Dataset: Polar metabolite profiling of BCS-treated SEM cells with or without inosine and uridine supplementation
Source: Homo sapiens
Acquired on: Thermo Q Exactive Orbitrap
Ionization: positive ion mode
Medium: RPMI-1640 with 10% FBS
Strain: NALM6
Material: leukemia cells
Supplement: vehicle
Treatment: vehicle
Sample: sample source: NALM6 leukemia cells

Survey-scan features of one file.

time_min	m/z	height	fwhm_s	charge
4.37	173.092	2.8e5	21	-
4.37	81.045	2.2e5	5	-
4.37	140.082	2.1e5	6	-
4.37	741.979	1.1e5	9	-
4.37	184.006	9.0e4	15	-
4.37	167.081	8.7e4	7	-
4.37	132.065	7.7e4	8	-
4.37	752.515	7.3e4	8	-
4.37	152.071	6.1e4	13	-
4.39	414.228	5.1e5	71	1
4.39	413.775	3.4e5	14	-
4.39	771.569	7.7e4	12	-
4.39	376.259	7.5e4	10	-
4.39	818.928	7.4e4	12	-
4.41	414.237	4.5e5	21	-
4.41	158.190	2.0e5	37	-
4.41	103.039	1.5e5	47	-
4.41	652.410	9.0e4	13	-
4.41	754.571	8.5e4	10	-
4.41	87.510	7.4e4	16	-
4.41	155.107	7.1e4	13	-
4.41	696.437	7.0e4	9	-
4.41	200.184	6.6e4	20	-
4.41	312.126	5.1e4	7	-
4.43	144.175	1.9e5	24	-
4.43	87.399	1.2e5	24	-
4.43	780.457	1.1e5	22	-
4.43	649.383	7.8e4	8	-
4.45	413.782	6.3e5	46	-
4.45	414.042	4.3e5	78	-
4.45	413.952	2.4e5	32	-
4.45	150.128	2.1e5	104	-
4.45	606.871	1.1e5	13	-
4.45	120.044	9.9e4	26	-
4.45	431.002	7.3e4	8	-
4.45	404.308	6.4e4	26	-
4.47	810.055	1.6e5	32	-
4.47	203.074	1.4e5	22	-
4.47	152.034	8.4e4	23	-
4.47	824.484	7.2e4	7	-
4.49	124.039	1.1e5	55	-
4.49	111.081	1.0e5	7	-
4.49	362.973	9.2e4	20	-
4.49	353.325	8.3e4	16	-
4.49	242.284	8.2e4	21	-
4.51	89.995	3.7e5	20	-
4.51	90.108	3.3e5	60	-
4.51	103.500	3.2e5	82	-
4.51	350.985	2.1e5	33	-
4.51	395.995	1.4e5	89	-
4.51	516.302	1.1e5	12	-
4.51	228.232	7.0e4	9	-
4.53	493.980	1.0e5	12	-
4.53	183.102	8.9e4	17	-
4.53	814.686	6.9e4	8	-
4.53	179.126	6.1e4	10	-
4.55	192.087	6.5e5	30	-
4.55	142.050	2.3e5	22	-
4.55	266.088	1.6e5	28	-
4.55	199.144	7.3e4	8	-
4.55	160.043	7.0e4	13	-
4.55	103.751	6.4e4	36	-
4.55	267.195	5.1e4	6	-
4.57	380.964	2.7e5	68	-
4.57	123.100	1.3e5	51	-
4.57	90.218	1.3e5	62	-
4.59	144.065	1.5e5	47	-
4.59	150.104	1.3e5	9	-
4.59	815.633	1.1e5	5	-
4.59	310.310	9.8e4	20	-
4.59	433.330	9.4e4	33	-
4.59	290.240	5.2e4	6	-
4.60	430.001	4.3e5	74	-
4.60	414.221	3.1e5	33	-
4.60	414.066	1.6e5	12	-
4.60	806.568	8.1e4	14	-
4.62	415.972	1.7e5	70	-
4.64	275.076	1.2e5	16	-
4.64	414.971	9.7e4	10	-
4.66	209.092	1.1e5	23	-
4.68	172.060	6.5e4	18	-
4.70	528.074	8.4e5	22	1
4.70	535.092	3.4e5	40	-
4.70	228.098	2.7e5	9	-
4.70	139.113	1.4e5	13	-
4.70	785.503	1.3e5	16	-
4.70	215.139	1.2e5	8	-
4.70	675.437	1.0e5	14	-
4.70	139.162	8.9e4	14	-
4.70	119.093	8.5e4	15	-
4.72	162.076	5.2e5	15	-
4.72	377.166	2.5e5	84	-
4.72	91.107	2.1e5	18	-
4.72	741.478	2.0e5	10	2
4.72	328.109	1.6e5	43	-
4.72	807.516	1.3e5	12	-
4.72	830.906	1.3e5	40	-
4.72	750.540	1.2e5	25	-
4.72	829.530	1.1e5	8	-
4.72	398.976	9.6e4	9	-
4.72	330.336	8.4e4	8	-
4.72	748.524	7.9e4	7	-
4.72	367.268	7.8e4	9	-
4.74	144.982	8.0e5	87	-
4.74	146.980	3.7e5	60	-
4.74	219.097	3.6e5	65	-
4.74	119.083	2.2e5	13	-
4.74	289.072	2.0e5	35	-
4.74	173.128	1.7e5	22	-
4.74	763.490	1.6e5	13	2
4.74	384.295	1.6e5	37	-
4.74	247.088	1.3e5	45	-
4.74	87.623	1.2e5	66	-
4.74	556.105	1.2e5	6	-
4.74	326.253	1.1e5	10	-
4.74	227.139	9.5e4	9	-
4.74	870.945	7.1e4	14	-
4.76	380.167	3.6e5	69	-
4.76	672.408	3.1e5	18	2
4.76	71.939	2.5e5	12	-
4.76	138.122	2.2e5	10	-
4.76	719.464	1.6e5	10	-
4.76	444.033	1.3e5	13	-
4.76	701.557	1.3e5	26	-
4.76	180.146	1.3e5	17	-
4.76	773.623	1.3e5	52	-
4.76	142.123	1.2e5	15	-
4.76	621.439	1.2e5	117	-
4.76	534.401	1.2e5	7	-
4.76	376.259	1.1e5	12	-
4.76	240.152	1.1e5	14	-
4.76	681.482	1.1e5	119	-
4.76	150.112	1.1e5	90	-
4.76	693.408	9.9e4	13	-
4.76	717.560	9.4e4	14	-
4.76	213.160	9.0e4	22	-
4.76	717.437	8.1e4	5	-
4.78	443.040	3.6e5	18	-
4.78	694.420	2.8e5	14	-
4.78	474.009	2.7e5	12	-
4.78	584.356	2.6e5	17	-
4.78	738.447	2.2e5	20	-
4.78	270.315	2.2e5	50	-
4.78	567.063	2.0e5	14	-
4.78	118.092	1.6e5	10	-
4.78	108.044	1.6e5	39	-
4.78	84.620	1.5e5	74	-
4.78	697.451	1.5e5	25	2
4.78	548.504	1.3e5	54	-
4.78	90.547	1.3e5	36	-
4.78	269.211	1.2e5	64	-
4.78	449.969	1.1e5	16	-
4.78	533.388	1.1e5	50	-
4.78	806.568	1.0e5	8	-
4.78	434.311	9.9e4	16	-
4.78	377.233	9.3e4	16	-
4.78	120.044	9.2e4	21	-
4.78	835.603	8.9e4	8	-
4.78	427.166	8.8e4	13	-
4.78	824.484	8.0e4	10	-
4.80	560.045	3.6e5	14	1
4.80	118.121	2.2e5	21	-
4.80	716.935	2.0e5	15	-
4.80	707.540	1.5e5	36	-
4.80	470.068	1.5e5	16	-
4.80	492.985	1.2e5	83	-
4.80	132.062	1.2e5	12	-
4.80	190.107	1.1e5	55	-
4.80	81.394	1.1e5	51	-
4.80	380.336	1.1e5	67	-
4.80	194.085	1.0e5	8	-
4.80	175.148	1.0e5	52	-
4.80	407.000	9.5e4	8	-
4.80	141.123	9.2e4	16	-
4.80	658.509	8.9e4	17	-
4.82	782.472	1.4e5	13	-
4.82	753.560	1.3e5	53	-
4.82	795.607	1.3e5	45	-
4.82	216.087	1.1e5	66	-
4.82	160.097	9.6e4	12	-
4.82	748.577	9.4e4	40	-
4.82	217.070	9.2e4	14	-
4.82	218.139	8.7e4	17	-
4.82	139.050	7.8e4	7	-
4.82	447.347	7.5e4	17	-
4.83	650.395	3.0e5	18	-
4.83	628.883	2.4e5	9	-
4.83	736.431	2.0e5	14	-
4.83	87.399	1.8e5	17	-
4.83	780.457	1.6e5	15	-
4.83	836.612	1.4e5	32	-
4.83	227.102	1.3e5	39	-
4.83	380.984	1.3e5	55	-
4.83	738.949	1.2e5	9	-
4.83	147.080	1.1e5	83	-
4.83	305.268	1.1e5	75	-
4.83	725.529	1.1e5	13	-
4.83	173.132	8.0e4	9	-
4.85	606.369	2.5e5	22	2
4.85	564.358	1.7e5	14	-
4.85	652.411	1.6e5	16	-
4.85	119.085	1.4e5	14	-
4.85	461.207	1.1e5	76	-
4.85	704.521	9.9e4	8	-
4.85	792.553	9.9e4	21	-
4.85	370.331	9.3e4	73	-
4.87	702.538	1.2e5	66	-
4.89	628.381	2.9e5	16	-
4.89	604.354	2.4e5	17	1
4.89	516.301	1.9e5	20	-
4.89	118.051	1.4e5	25	-
4.89	371.315	1.2e5	125	-
4.89	232.154	1.2e5	27	-
4.89	158.045	1.2e5	18	-
4.89	216.196	1.1e5	73	-
4.89	577.414	1.1e5	90	-
4.89	267.195	1.0e5	14	-
4.89	202.107	9.8e4	22	-
4.89	162.112	8.8e4	16	-
4.91	648.380	3.1e5	17	-
4.91	692.405	2.4e5	16	-
4.91	164.092	2.2e5	24	-
4.91	476.307	1.8e5	25	-
4.91	562.343	1.6e5	18	2
4.91	118.065	1.5e5	33	-
4.91	608.385	1.5e5	18	-
4.91	294.115	1.3e5	43	-
4.91	584.857	1.3e5	21	-
4.91	314.146	1.3e5	64	-
4.91	403.118	1.2e5	73	-
4.91	537.192	1.0e5	16	-
4.91	692.557	1.0e5	14	-
4.91	556.442	8.2e4	10	-
4.93	123.092	2.7e5	21	-
4.93	71.939	2.6e5	54	-
4.93	112.050	2.4e5	17	-
4.93	766.572	1.0e5	61	-
4.93	87.511	8.3e4	68	-
4.95	364.989	4.9e5	51	-
4.95	137.045	4.4e5	22	-
4.95	87.399	1.5e5	8	-
4.95	472.275	1.5e5	18	-
4.95	156.124	1.2e5	17	-
4.95	242.175	1.2e5	49	-
4.95	72.050	1.2e5	69	-
4.95	123.080	1.1e5	122	-
4.95	396.980	1.1e5	16	-
4.95	335.105	1.1e5	8	-
4.95	164.143	9.6e4	29	-
4.95	771.570	9.0e4	29	-
4.95	367.269	6.9e4	7	-
4.97	104.053	7.7e5	23	-
4.97	158.076	1.4e5	21	-
4.97	86.060	1.2e5	15	-
4.99	322.295	1.2e5	25	-
4.99	815.633	1.1e5	59	-
4.99	665.464	1.0e5	127	-
4.99	151.058	9.7e4	14	-
4.99	163.148	9.5e4	24	-
4.99	368.315	8.2e4	10	-
4.99	163.112	7.9e4	37	-
4.99	132.081	7.7e4	9	-
5.01	140.044	4.2e5	24	-
5.01	420.319	1.2e5	89	-
5.01	198.104	1.1e5	24	-
5.01	792.589	9.8e4	24	-
5.01	150.052	9.6e4	13	-
5.01	198.087	8.5e4	23	-
5.01	378.169	8.5e4	27	-
5.01	413.787	8.4e4	13	-
5.01	111.059	8.3e4	18	-
5.01	176.128	7.9e4	10	-
5.01	242.211	7.6e4	33	-
5.01	238.089	6.9e4	13	-
5.01	256.227	6.8e4	9	-
5.03	156.065	2.2e5	23	-
5.03	155.075	1.8e5	24	-
5.03	368.425	1.3e5	59	-
5.03	350.157	1.1e5	13	-
5.03	731.605	1.0e5	20	-
5.03	489.361	9.2e4	31	-
5.03	326.253	8.4e4	67	-
5.03	370.279	7.6e4	22	-
5.05	367.005	1.9e5	58	-
5.05	570.457	1.3e5	162	-
5.05	251.047	1.2e5	62	-
5.05	139.048	9.7e4	15	-
5.05	433.331	9.1e4	80	-
5.05	217.118	8.9e4	54	-
5.05	155.107	8.5e4	30	-
5.07	204.087	4.0e5	45	-
5.07	185.092	3.1e5	6	-
5.07	135.028	2.4e5	24	-
5.07	107.065	2.2e5	20	-
5.07	127.073	2.1e5	18	-
5.07	146.060	2.0e5	24	-
5.07	219.057	1.9e5	68	-
5.07	138.055	1.8e5	33	-
5.07	172.067	1.6e5	22	-
5.07	159.092	1.4e5	27	-
5.07	297.134	1.4e5	68	-
5.07	174.128	1.3e5	73	-
5.07	400.305	1.2e5	82	-
5.07	512.416	1.1e5	81	-
5.07	157.078	1.0e5	20	-
5.07	413.777	1.0e5	15	-
5.07	736.575	9.5e4	32	-
5.07	302.244	8.1e4	7	-
5.08	157.071	2.2e5	25	-
5.08	300.201	1.9e5	170	-
5.08	235.081	1.2e5	37	-
5.08	381.170	1.1e5	89	-
5.08	144.081	1.0e5	27	-
5.08	204.134	1.0e5	10	-
5.08	806.568	8.0e4	18	-
5.08	173.132	7.9e4	45	-
5.08	153.091	7.5e4	15	-
5.10	168.011	2.7e5	60	-
5.10	203.103	2.5e5	23	-
5.10	351.010	2.0e5	54	-
5.10	752.514	1.2e5	92	-
5.10	814.686	1.0e5	58	-
5.10	725.530	1.0e5	9	-
5.10	179.064	9.7e4	17	-
5.10	180.175	8.7e4	38	-
5.10	135.102	8.1e4	12	-
5.10	310.310	7.9e4	20	-
5.10	200.184	7.8e4	33	-
5.10	350.002	7.1e4	9	-
5.10	276.144	6.9e4	15	-
5.10	291.253	6.5e4	5	-
5.12	337.031	1.9e5	32	-
5.12	156.066	1.6e5	6	-
5.12	130.061	1.5e5	58	-
5.12	90.547	1.3e5	18	-
5.12	156.079	1.3e5	22	-
5.12	445.177	8.2e4	31	-
5.12	350.305	7.7e4	5	-
5.12	156.081	7.2e4	9	-
5.14	192.138	2.6e5	58	-
5.14	398.011	1.3e5	53	-
5.14	215.131	1.2e5	15	-
5.14	396.199	1.1e5	68	-
5.14	169.086	5.6e4	10	-
5.16	336.023	9.3e4	25	-
5.16	792.552	6.8e4	15	-
5.18	368.264	1.2e5	95	-
5.18	775.638	8.9e4	34	-
5.18	256.227	7.9e4	25	-
5.18	206.066	6.4e4	9	-
5.18	750.540	6.1e4	12	-
5.20	203.139	2.5e5	28	-
5.20	203.175	1.6e5	22	-
5.20	368.315	9.9e4	10	-
5.20	72.044	9.8e4	70	-
5.20	191.143	8.1e4	9	-
5.20	336.310	8.0e4	31	-
5.22	796.540	5.9e4	10	-
5.22	186.124	5.8e4	13	-
5.24	414.223	7.5e4	9	-
5.24	203.055	6.6e4	17	-
5.24	719.541	6.5e4	10	-
5.24	297.242	6.3e4	10	-
5.24	87.735	6.0e4	10	-
5.24	225.196	5.6e4	8	-
5.26	290.058	9.2e4	9	-
5.28	186.076	1.6e5	43	-
5.28	229.154	1.3e5	30	-
5.28	101.071	1.3e5	8	-
5.28	217.071	1.1e5	42	-
5.28	168.066	7.9e4	12	-
5.28	139.050	7.4e4	27	-
5.28	484.254	6.2e4	14	-
5.28	142.050	6.2e4	30	-
5.30	237.196	3.7e5	55	-
5.30	90.547	1.3e5	10	-
5.30	678.015	7.8e4	9	-
5.30	319.065	6.6e4	20	-
5.32	129.102	4.1e5	34	-
5.32	144.138	2.9e5	59	-
5.32	160.060	1.2e5	30	-
5.32	154.050	1.0e5	19	-
5.32	262.092	9.8e4	34	-
5.32	159.076	8.2e4	17	-
5.32	267.195	6.8e4	34	-
5.32	128.107	6.3e4	15	-
5.33	134.081	1.9e5	25	-
5.33	413.786	9.8e4	12	-
5.33	448.233	9.0e4	44	-
5.33	418.007	8.3e4	14	-
5.33	130.164	8.0e4	14	-
5.33	300.055	7.0e4	8	-
5.33	130.155	6.5e4	13	-
5.35	432.280	8.4e4	14	-
5.35	419.113	7.7e4	8	-
5.35	254.211	7.3e4	14	-
5.35	352.017	6.1e4	8	-
5.37	447.347	9.4e4	19	-
5.39	306.099	1.4e5	15	-
5.39	121.069	1.4e5	43	-
